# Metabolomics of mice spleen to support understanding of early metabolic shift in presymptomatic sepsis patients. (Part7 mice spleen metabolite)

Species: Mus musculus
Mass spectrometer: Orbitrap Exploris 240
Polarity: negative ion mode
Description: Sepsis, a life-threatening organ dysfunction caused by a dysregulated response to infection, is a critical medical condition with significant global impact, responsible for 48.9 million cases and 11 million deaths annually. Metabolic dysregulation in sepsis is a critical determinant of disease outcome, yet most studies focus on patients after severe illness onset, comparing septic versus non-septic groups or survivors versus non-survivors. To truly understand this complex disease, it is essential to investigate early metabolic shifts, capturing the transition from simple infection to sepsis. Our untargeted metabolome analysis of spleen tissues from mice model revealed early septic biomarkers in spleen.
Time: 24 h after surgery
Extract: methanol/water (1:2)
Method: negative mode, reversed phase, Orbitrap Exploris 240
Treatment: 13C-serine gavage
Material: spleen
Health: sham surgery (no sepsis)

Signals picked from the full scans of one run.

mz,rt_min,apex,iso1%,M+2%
136.910,0.91,3.3e5,-,-
229.874,0.91,3.2e5,-,-
136.863,0.91,3.0e5,-,-
336.859,0.91,2.7e5,-,-
179.936,0.91,2.6e5,-,-
126.881,0.91,2.6e5,-,-
154.947,0.91,2.2e5,-,-
233.931,0.91,2.2e5,-,-
153.913,0.91,2.1e5,-,-
143.935,0.91,1.9e5,-,-
172.868,0.91,1.7e5,-,-
223.902,0.91,1.5e5,-,-
162.983,0.91,1.5e5,-,-
231.871,0.91,1.3e5,-,-
196.941,0.91,1.3e5,-,-
257.914,0.91,1.3e5,-,-
197.940,0.91,1.2e5,-,-
138.907,0.91,1.2e5,-,-
200.933,0.91,1.1e5,-,-
159.869,0.91,1.1e5,-,-
326.830,0.91,1.1e5,-,-
91.912,0.91,1.1e5,-,-
152.978,0.91,9.1e4,-,-
308.864,0.91,9.1e4,-,-
453.786,0.91,8.9e4,-,-
199.936,0.91,8.6e4,21,-
205.936,0.91,8.3e4,-,-
248.887,0.91,8.2e4,-,-
246.965,0.91,8.2e4,-,-
169.907,0.91,7.9e4,-,-
210.950,0.91,7.7e4,-,-
163.929,0.91,7.5e4,-,-
161.926,0.91,7.5e4,-,-
92.920,0.91,7.3e4,-,-
193.877,0.91,7.2e4,-,-
146.931,0.91,6.9e4,-,-
103.920,0.91,6.7e4,-,-
117.936,0.91,6.2e4,-,-
285.909,0.91,6.2e4,-,-
258.916,0.91,5.8e4,-,-
209.927,0.91,5.7e4,-,-
342.871,0.91,5.7e4,-,-
169.945,0.91,5.7e4,-,-
343.870,0.91,5.7e4,-,-
180.982,0.91,5.6e4,-,-
274.960,0.91,5.6e4,-,-
328.827,0.91,5.2e4,-,-
160.893,0.91,4.9e4,-,-
160.842,0.92,3.4e5,-,-
162.839,0.92,3.2e5,-,-
170.871,0.92,2.5e5,-,-
187.861,0.92,1.2e5,-,-
197.890,0.92,9.3e4,-,-
153.900,0.92,8.3e4,-,-
210.885,0.92,8.2e4,-,-
215.926,0.92,7.8e4,-,-
238.858,0.92,5.8e4,-,-
336.835,0.92,4.9e4,-,-
334.838,0.93,1.2e5,-,-
164.836,0.93,1.0e5,-,-
183.848,0.93,9.4e4,-,-
189.858,0.93,7.5e4,-,-
185.845,0.93,6.1e4,-,-
275.880,0.93,5.5e4,-,-
128.878,0.94,1.6e5,-,-
149.887,0.94,6.0e4,-,-
68.996,0.95,3.9e5,-,-
150.983,0.95,1.0e5,-,-
226.901,0.95,9.3e4,-,-
92.920,0.95,5.7e4,-,-
136.984,0.95,5.5e4,-,-
151.897,0.96,6.0e4,-,-
212.882,0.96,5.8e4,-,-
228.960,0.96,5.7e4,-,-
195.907,0.96,5.0e4,-,-
597.151,0.99,1.1e5,-,-
248.904,0.99,8.8e4,-,-
220.909,0.99,7.4e4,-,-
294.880,1.00,2.5e5,-,-
296.877,1.00,1.1e5,-,-
303.913,1.00,8.4e4,-,-
102.949,1.01,4.3e5,-,-
402.917,1.01,4.2e5,32,30
131.984,1.01,3.0e5,-,-
418.893,1.01,2.3e5,24,26
386.939,1.01,2.2e5,-,-
312.903,1.01,1.9e5,-,-
434.867,1.01,1.6e5,18,27
320.886,1.01,1.5e5,-,-
178.949,1.01,1.5e5,-,-
275.906,1.01,1.4e5,-,-
289.949,1.01,1.4e5,24,-
314.900,1.01,1.3e5,-,-
532.874,1.01,1.3e5,-,-
516.897,1.01,1.3e5,-,-
388.937,1.01,1.1e5,-,-
154.933,1.01,1.0e5,-,-
548.849,1.01,9.8e4,-,-
244.964,1.01,9.7e4,-,-
274.880,1.01,9.6e4,-,-
110.943,1.01,8.9e4,-,-
273.193,1.01,8.8e4,-,-
340.946,1.01,8.1e4,-,-
276.876,1.01,7.6e4,-,-
102.989,1.01,7.5e4,-,-
276.915,1.01,6.6e4,-,-
312.917,1.01,6.4e4,-,-
535.647,1.01,6.1e4,-,-
190.891,1.01,5.7e4,-,-
308.906,1.01,5.5e4,-,-
262.930,1.01,5.4e4,-,-
148.900,1.01,4.8e4,-,-
304.871,1.02,2.7e5,27,61
302.874,1.02,2.7e5,-,-
144.904,1.02,1.1e5,-,-
325.880,1.02,8.1e4,-,-
100.914,1.02,6.6e4,-,-
102.911,1.02,6.2e4,-,-
260.919,1.02,5.8e4,-,-
317.886,1.02,5.3e4,-,-
188.894,1.02,5.1e4,-,-
182.860,1.02,5.0e4,-,-
112.940,1.02,4.9e4,-,-
170.833,1.03,2.9e5,-,-
136.872,1.03,2.1e5,-,-
134.875,1.03,2.0e5,-,-
168.836,1.03,1.9e5,-,-
172.830,1.03,1.7e5,-,-
180.862,1.03,9.3e4,-,-
178.865,1.03,9.0e4,-,-
138.869,1.03,5.6e4,-,-
295.881,1.03,4.9e4,-,-
625.187,1.04,2.9e5,-,-
207.837,1.04,1.2e5,-,-
226.966,1.06,1.5e5,-,-
282.157,1.06,7.0e4,-,-
178.880,1.07,3.8e5,-,-
180.879,1.07,1.7e5,-,-
258.916,1.07,8.9e4,-,-
248.918,1.08,2.1e5,-,-
121.913,1.08,1.5e5,-,-
327.010,1.08,1.3e5,-,-
192.929,1.08,5.7e4,-,-
202.120,1.09,3.1e5,-,-
176.936,1.09,2.6e5,-,-
194.947,1.09,1.4e5,-,-
214.892,1.09,1.3e5,-,-
291.121,1.10,4.4e5,-,-
102.957,1.10,4.2e5,-,-
258.038,1.10,2.6e5,-,-
289.033,1.10,2.1e5,-,-
273.038,1.10,1.0e5,-,-
356.999,1.10,7.6e4,-,-
168.991,1.10,6.6e4,-,-
171.006,1.11,2.2e5,-,-
244.963,1.11,1.9e5,-,-
211.084,1.11,1.7e5,-,-
138.860,1.11,1.2e5,-,-
229.012,1.11,1.2e5,-,-
136.910,1.11,1.1e5,-,-
85.029,1.11,8.0e4,-,-
179.056,1.12,4.4e5,-,-
125.873,1.12,4.2e5,-,-
129.019,1.12,4.1e5,-,-
127.870,1.12,1.9e5,-,-
201.071,1.12,1.8e5,-,-
125.004,1.12,1.2e5,-,-
107.045,1.12,7.8e4,-,-
203.074,1.12,4.9e4,-,-
260.125,1.13,3.9e5,-,-
113.036,1.13,3.3e5,-,-
87.009,1.13,2.5e5,-,-
79.957,1.13,2.5e5,-,-
111.009,1.13,2.4e5,-,-
255.822,1.13,2.4e5,-,-
257.819,1.13,2.4e5,-,-
193.035,1.13,2.3e5,-,-
115.004,1.13,2.0e5,-,-
209.030,1.13,1.7e5,-,-
114.020,1.13,1.7e5,-,-
237.847,1.13,1.4e5,-,-
215.869,1.13,1.1e5,-,-
223.932,1.13,9.3e4,-,-
217.865,1.13,7.0e4,-,-
307.073,1.14,4.3e5,-,-
246.146,1.14,4.1e5,-,-
432.088,1.14,3.2e5,-,-
242.115,1.14,2.8e5,-,-
269.938,1.14,1.9e5,-,-
272.958,1.14,1.3e5,-,-
176.817,1.14,8.8e4,-,-
267.072,1.14,8.7e4,-,-
233.930,1.16,4.1e5,7,-
186.934,1.16,3.8e5,-,-
189.940,1.16,3.7e5,-,-
141.936,1.16,3.4e5,-,-
129.936,1.16,2.5e5,-,-
142.944,1.16,2.3e5,-,-
366.109,1.16,2.2e5,-,-
221.926,1.16,1.6e5,-,-
